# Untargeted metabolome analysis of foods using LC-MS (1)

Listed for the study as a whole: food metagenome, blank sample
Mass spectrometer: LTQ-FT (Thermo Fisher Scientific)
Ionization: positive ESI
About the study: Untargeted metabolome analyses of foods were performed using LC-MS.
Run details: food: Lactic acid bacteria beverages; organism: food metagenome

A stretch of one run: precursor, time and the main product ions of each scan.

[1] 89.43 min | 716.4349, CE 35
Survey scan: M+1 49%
271.3104 49
595.2578 151
698.7983 105
699.4039 999

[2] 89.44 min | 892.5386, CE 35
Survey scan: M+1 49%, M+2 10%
310.8297 52
313.2099 126
353.2610 54
397.2560 85
417.2316 71
418.9869 90
485.3877 78
487.0153 116
575.1555 80
577.1661 122
723.8397 222
771.3508 55
812.5075 57
875.2867 999

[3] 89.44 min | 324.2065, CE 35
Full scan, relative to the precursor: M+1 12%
268.2700 999

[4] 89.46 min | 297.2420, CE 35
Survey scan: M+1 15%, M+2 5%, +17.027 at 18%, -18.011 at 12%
221.1650 45
225.1997 59
239.1912 166
243.1308 75
279.2209 999

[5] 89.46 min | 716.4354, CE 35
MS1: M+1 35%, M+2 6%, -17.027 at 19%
373.1840 45
595.3592 135
699.3669 999

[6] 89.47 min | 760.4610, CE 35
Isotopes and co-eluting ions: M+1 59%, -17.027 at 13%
309.0822 56
417.0934 67
639.2115 143
743.3799 999

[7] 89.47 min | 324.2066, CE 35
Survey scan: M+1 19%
268.2096 999
306.1275 43

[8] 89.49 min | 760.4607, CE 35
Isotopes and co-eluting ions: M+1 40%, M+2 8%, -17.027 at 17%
265.0771 46
639.2070 181
699.5153 59
725.4902 45
743.2651 999

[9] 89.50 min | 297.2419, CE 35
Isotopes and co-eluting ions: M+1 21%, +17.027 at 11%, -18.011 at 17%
211.1191 45
225.0358 79
237.2042 45
239.1667 188
242.8657 66
250.9236 57
261.2374 61
279.2518 999

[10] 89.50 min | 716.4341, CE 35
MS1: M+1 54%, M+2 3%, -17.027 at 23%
595.2321 97
596.4326 45
699.3257 999
700.3351 407

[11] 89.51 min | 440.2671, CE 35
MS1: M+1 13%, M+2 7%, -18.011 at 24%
160.8080 513
186.7961 136
243.1134 167
281.2470 116
295.2030 281
297.3115 504
313.3306 178
353.1172 276
386.7473 710
390.9223 105
404.1576 579
405.2793 130
422.2661 999
423.1852 423

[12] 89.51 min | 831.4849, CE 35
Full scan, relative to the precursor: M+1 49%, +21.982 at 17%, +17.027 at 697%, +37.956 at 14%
248.1777 334
301.2854 183
326.7332 163
354.0273 145
397.4452 156
441.3460 257
463.2113 270
486.2802 119
727.1881 725
787.2934 999
794.9132 225
806.1516 125
812.2103 110
813.2031 127

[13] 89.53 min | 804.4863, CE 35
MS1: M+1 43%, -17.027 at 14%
251.1036 42
373.2896 147
683.2210 217
699.5008 40
743.2182 46
787.2729 999

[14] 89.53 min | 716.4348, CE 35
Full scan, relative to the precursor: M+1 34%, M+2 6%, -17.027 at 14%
595.2161 109
596.3236 59
682.0085 45
699.3467 999
700.3336 584

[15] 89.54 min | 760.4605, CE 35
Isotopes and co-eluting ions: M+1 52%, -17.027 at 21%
463.7910 43
594.5363 44
596.2190 44
639.8281 69
640.5121 91
656.1582 42
700.2491 47
743.2278 283
744.4075 999

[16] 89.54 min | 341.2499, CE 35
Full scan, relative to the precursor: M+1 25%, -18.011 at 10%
307.2451 68
325.2497 999

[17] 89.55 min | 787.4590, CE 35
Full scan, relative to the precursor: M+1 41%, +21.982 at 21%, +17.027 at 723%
307.0121 182
357.1059 332
365.3221 425
373.6624 246
480.8620 300
548.9333 310
607.0695 174
683.3063 999
699.4750 285
707.3013 650
743.4719 409
769.3183 309
774.1098 149
783.6087 141

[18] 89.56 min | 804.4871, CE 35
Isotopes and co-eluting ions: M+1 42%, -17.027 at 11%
396.9553 44
595.4899 40
683.3318 139
787.3564 999

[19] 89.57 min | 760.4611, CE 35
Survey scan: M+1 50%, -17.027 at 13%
309.0604 150
313.3541 51
352.9061 56
358.0763 78
375.1220 94
417.0497 70
460.3324 57
496.1542 96
639.5557 93
640.2078 144
655.0851 94
728.8548 62
743.9939 999
744.6097 439

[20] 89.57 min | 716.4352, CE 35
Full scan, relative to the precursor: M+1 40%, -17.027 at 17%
554.4722 59
595.3640 91
596.2778 98
611.1061 53
619.4533 43
699.2945 999
700.3499 630

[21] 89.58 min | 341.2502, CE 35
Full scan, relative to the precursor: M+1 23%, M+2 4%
307.2670 89
325.2246 999

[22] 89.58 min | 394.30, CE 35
132.9613 77
201.0791 137
294.9309 111
318.0947 78
320.9671 74
338.1757 177
341.3330 173
344.7944 121
349.0887 83
350.2299 140
359.1442 117
366.0007 283
376.1207 999
377.1052 306

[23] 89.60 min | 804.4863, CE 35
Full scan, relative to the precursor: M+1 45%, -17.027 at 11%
309.1366 61
359.1821 43
373.2720 94
417.0744 47
567.1760 49
683.3272 223
743.4655 46
787.3393 999
791.2940 44

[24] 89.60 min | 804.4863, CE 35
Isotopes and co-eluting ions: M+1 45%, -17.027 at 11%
313.2216 46
373.2870 80
374.3940 52
441.1744 62
593.0086 53
683.3193 108
684.2655 116
699.2774 79
744.5601 52
787.3978 999
788.4424 601

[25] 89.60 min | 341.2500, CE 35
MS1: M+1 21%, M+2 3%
305.3742 55
323.2925 999

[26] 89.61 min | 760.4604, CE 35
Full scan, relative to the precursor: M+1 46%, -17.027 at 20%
373.1720 51
640.4977 68
743.2230 313
744.4424 999

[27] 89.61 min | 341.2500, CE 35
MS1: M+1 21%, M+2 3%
307.3538 40
325.2588 999

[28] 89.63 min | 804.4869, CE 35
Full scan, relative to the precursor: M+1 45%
271.2615 60
310.2128 49
419.2618 51
548.6566 82
568.4400 53
683.3199 403
684.3770 136
699.6845 53
787.2982 999
788.3973 572

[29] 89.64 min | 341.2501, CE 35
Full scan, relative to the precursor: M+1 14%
323.3344 999

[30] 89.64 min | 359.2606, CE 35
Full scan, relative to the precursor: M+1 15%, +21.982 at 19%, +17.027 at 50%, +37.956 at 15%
247.2451 47
251.2610 243
265.3191 121
341.3513 999

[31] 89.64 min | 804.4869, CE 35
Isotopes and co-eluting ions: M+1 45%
353.2122 100
404.9016 79
418.0405 72
460.7618 45
530.1122 124
594.2205 43
596.0882 104
656.3327 49
683.0824 58
684.4877 86
685.2736 110
701.5402 72
788.3023 999
789.3915 194

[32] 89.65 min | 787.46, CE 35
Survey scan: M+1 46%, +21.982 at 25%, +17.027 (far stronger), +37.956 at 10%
239.1387 330
293.7877 234
373.1700 284
415.3790 247
417.1096 319
637.4021 156
683.2505 999
699.1786 728
707.8976 393

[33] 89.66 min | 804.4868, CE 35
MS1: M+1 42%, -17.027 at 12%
269.2183 73
309.1982 41
353.1711 60
373.2146 188
374.3422 78
383.4398 47
397.3353 65
507.5292 43
568.2206 66
594.5106 58
684.5230 56
787.3288 999
788.4415 574

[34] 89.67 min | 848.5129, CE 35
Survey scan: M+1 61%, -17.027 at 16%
373.2955 86
417.1702 46
727.2429 103
743.3592 44
787.3097 86
831.4443 999

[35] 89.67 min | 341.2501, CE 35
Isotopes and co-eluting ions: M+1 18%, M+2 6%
305.2578 44
323.2803 999

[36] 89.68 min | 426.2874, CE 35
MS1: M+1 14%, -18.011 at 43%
145.0406 102
175.1963 64
253.7618 65
281.0668 120
314.1198 110
325.9896 81
330.3926 124
354.2349 72
371.8443 87
384.8899 224
398.3325 232
408.0916 999
409.3340 115
411.4418 65

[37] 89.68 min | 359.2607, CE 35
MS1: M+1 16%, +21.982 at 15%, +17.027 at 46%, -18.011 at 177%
247.1970 93
251.1732 195
265.3232 104
323.1394 48
341.3429 999

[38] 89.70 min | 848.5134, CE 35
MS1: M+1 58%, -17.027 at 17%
263.0790 92
308.7179 271
312.9098 155
343.3665 133
399.8006 175
417.0743 167
489.5022 159
647.3272 47
727.2300 107
763.4311 391
831.3998 999

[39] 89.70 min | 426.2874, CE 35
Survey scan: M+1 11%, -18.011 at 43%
272.7420 159
281.1491 104
332.9975 71
355.4335 72
359.1331 171
360.3545 82
364.0608 88
380.4290 68
381.1799 99
391.3800 248
395.4851 66
398.4252 110
407.8327 999
409.2121 412

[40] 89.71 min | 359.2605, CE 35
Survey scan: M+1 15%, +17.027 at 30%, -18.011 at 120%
187.1437 61
251.2407 332
265.2183 215
323.3374 54
340.7884 164
341.4126 999

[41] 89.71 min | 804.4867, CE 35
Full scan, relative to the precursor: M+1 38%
419.2220 41
479.1936 42
684.3849 53
700.3936 42
744.4799 56
788.2777 999
789.3982 186

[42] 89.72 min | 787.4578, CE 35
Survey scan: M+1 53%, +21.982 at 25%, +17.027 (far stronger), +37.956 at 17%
367.0267 157
373.2159 669
416.9563 262
445.3127 286
593.2496 290
595.4318 205
611.3834 152
625.5826 164
639.6110 419
683.5024 999
727.1847 418
740.9102 277
743.4322 339
768.9641 274

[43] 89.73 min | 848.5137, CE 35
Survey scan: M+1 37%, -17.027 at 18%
295.0191 47
309.1271 45
353.1771 54
373.2484 90
385.2184 41
417.0090 45
441.3692 78
727.3337 248
759.0546 55
768.7271 45
787.4324 64
813.1006 40
830.2116 99
831.3887 999

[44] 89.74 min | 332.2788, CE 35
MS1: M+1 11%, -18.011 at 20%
141.1796 91
154.8462 153
192.1946 99
222.8137 159
227.0536 503
261.1986 92
264.1538 91
269.1806 405
283.1630 368
286.0775 125
287.0890 251
301.1319 153
314.1609 999
315.0013 557

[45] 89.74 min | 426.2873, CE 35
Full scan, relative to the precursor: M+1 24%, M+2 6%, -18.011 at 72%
158.8874 246
161.1943 97
165.1602 170
229.1843 116
265.2523 127
281.2459 235
306.9678 224
328.0096 99
356.4102 575
365.6525 362
396.2025 337
407.6517 666
408.3801 999
409.2179 122

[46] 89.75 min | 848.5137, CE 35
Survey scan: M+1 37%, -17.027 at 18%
373.2429 84
374.3272 46
401.4843 49
416.9921 52
699.1497 44
727.4247 43
743.3618 64
788.0222 103
831.3068 999
832.3070 496

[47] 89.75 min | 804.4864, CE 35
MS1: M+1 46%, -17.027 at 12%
638.4440 50
684.2878 114
788.2822 999
789.3989 477

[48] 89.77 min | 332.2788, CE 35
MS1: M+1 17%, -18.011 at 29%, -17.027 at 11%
136.9211 172
151.1917 178
159.0025 174
197.0240 166
203.1051 109
211.1125 172
227.2834 480
283.0652 227
291.0259 146
301.1288 175
305.1600 119
313.1789 154
314.2563 999
315.1867 556

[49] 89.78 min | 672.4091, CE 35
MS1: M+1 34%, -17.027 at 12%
309.1266 66
551.2123 119
611.0920 41
655.2863 999

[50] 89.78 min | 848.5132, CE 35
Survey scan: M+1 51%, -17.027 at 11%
373.1580 93
401.3347 70
549.3215 92
551.4769 68
616.4772 75
672.6881 69
680.9421 72
683.5347 77
701.1210 98
727.5111 476
728.3165 148
803.4083 78
831.2511 934
832.3998 999

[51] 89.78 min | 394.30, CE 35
129.0384 98
213.2606 115
227.2018 83
254.9770 78
282.0893 102
309.7952 52
321.1313 72
327.1674 134
348.7623 77
352.2380 128
353.3617 83
363.1865 98
376.3629 999
377.3210 115

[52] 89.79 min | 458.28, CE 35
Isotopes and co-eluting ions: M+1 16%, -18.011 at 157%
175.0901 537
194.9433 223
210.8793 222
289.1916 130
322.1289 261
380.8091 111
406.9248 175
408.9621 179
413.4715 92
422.0849 218
426.3310 238
440.2000 999
454.4833 886

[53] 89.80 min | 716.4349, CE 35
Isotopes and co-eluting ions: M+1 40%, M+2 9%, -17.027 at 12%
595.2486 121
699.2711 999

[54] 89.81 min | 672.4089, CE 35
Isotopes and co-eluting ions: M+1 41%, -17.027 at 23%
551.2100 154
654.7128 88
655.3980 999

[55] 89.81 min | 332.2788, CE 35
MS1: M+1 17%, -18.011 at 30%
109.0903 92
152.9567 167
154.9483 150
168.8738 71
184.9406 121
227.0915 133
253.0421 175
255.9898 291
261.0865 83
271.2803 87
279.1806 999
301.1365 256
314.1412 390
315.1028 319

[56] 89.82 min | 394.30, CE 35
156.8538 151
197.7889 278
205.0403 386
237.0000 232
253.2311 151
277.0857 169
278.2972 575
343.1816 360
345.4196 549
348.3558 519
353.2433 387
358.7338 698
359.4454 185
376.6916 999

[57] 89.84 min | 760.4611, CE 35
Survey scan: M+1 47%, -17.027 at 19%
639.4536 148
699.4107 40
743.2151 999

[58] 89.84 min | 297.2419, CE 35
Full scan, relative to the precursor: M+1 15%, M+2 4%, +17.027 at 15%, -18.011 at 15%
108.9719 42
221.1857 59
237.1887 62
239.1808 224
242.9040 99
261.2759 109
279.3245 999
280.3000 80

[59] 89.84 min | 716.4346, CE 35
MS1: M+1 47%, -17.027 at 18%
225.0902 78
249.0579 41
313.2540 54
358.7646 68
380.4606 48
595.3889 99
611.2003 64
699.1794 999

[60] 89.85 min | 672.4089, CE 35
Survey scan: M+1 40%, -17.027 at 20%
551.2401 126
655.2587 999
